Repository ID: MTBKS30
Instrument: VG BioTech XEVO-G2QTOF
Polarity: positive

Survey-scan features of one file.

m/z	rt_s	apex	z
156.992	569	2.4e2	-
156.989	569	2.5e2	-
115.964	569	1.4e2	-
102.035	569	1.4e2	-
129.512	569	1.8e2	-
101.070	569	1.6e2	-
190.959	569	2.1e2	-
163.043	569	1.8e2	-
153.129	569	1.3e2	-
182.963	570	1.9e2	-
143.957	571	1.9e2	-
140.991	571	1.8e2	-
227.200	571	1.3e2	-
153.126	571	1.3e2	-
449.109	572	1.2e2	-
255.227	572	1.8e2	-
190.956	572	1.7e2	-
284.907	573	1.8e2	-
195.994	573	1.6e2	-
143.961	573	1.5e2	-
221.975	573	1.6e2	-
279.232	573	2.4e2	-
141.980	574	1.9e2	-
156.994	574	1.4e2	-
132.529	574	1.3e2	-
223.990	574	3.1e2	-
281.240	574	1.7e2	-
256.917	574	1.4e2	-
182.960	574	2.2e2	-
85.075	574	1.4e2	-
131.532	575	2.8e2	-
85.077	575	1.4e2	-
115.963	575	1.6e2	-
354.417	576	3.0e2	1
195.993	576	1.5e2	-
313.906	576	1.3e2	-
255.226	576	1.3e2	-
149.934	576	1.2e2	-
160.986	577	1.3e2	-
129.515	577	1.6e2	-
114.017	577	1.3e2	-
106.087	577	1.2e2	-
142.990	577	2.0e2	-
143.959	577	2.6e2	-
147.934	577	1.7e2	-
355.407	577	1.6e2	-
227.202	578	1.5e2	-
141.983	578	3.7e2	-
221.970	578	1.7e2	-
188.952	578	1.6e2	-
109.521	578	1.5e2	-
355.099	578	1.3e2	-
255.232	578	3.4e2	-
131.535	578	2.2e2	-
101.071	578	1.7e2	-
115.966	578	1.2e2	-
112.519	579	3.9e2	-
186.954	579	1.3e2	-
284.914	579	2.7e2	1
355.103	579	1.2e2	-
221.981	579	1.3e2	-
158.961	580	2.9e2	-
188.958	580	1.8e2	-
148.059	580	1.3e2	-
149.929	581	2.2e2	-
99.513	581	1.9e2	-
129.515	581	1.2e2	-
114.017	581	1.2e2	-
156.992	582	1.6e2	-
213.183	582	1.5e2	-
256.235	582	1.4e2	-
143.956	582	1.3e2	-
131.533	582	2.2e2	-
158.985	582	2.2e2	-
223.987	583	2.8e2	-
140.995	583	3.6e2	-
110.019	583	1.9e2	-
223.970	583	1.6e2	-
190.954	583	1.5e2	-
156.988	583	2.2e2	-
188.963	583	1.8e2	-
91.505	584	2.8e2	-
182.961	584	1.9e2	-
171.147	584	1.5e2	-
158.965	584	1.5e2	-
153.127	584	1.3e2	-
284.910	585	3.7e2	-
354.409	585	2.9e2	-
91.502	585	2.9e2	-
142.990	585	1.2e2	-
297.243	585	1.9e2	-
156.996	585	1.5e2	-
171.151	585	1.4e2	-
295.222	585	1.3e2	-
223.988	586	3.2e2	-
110.022	586	2.6e2	-
279.233	586	2.5e2	-
241.218	586	1.8e2	-
449.119	586	1.3e2	-
355.103	586	1.2e2	-
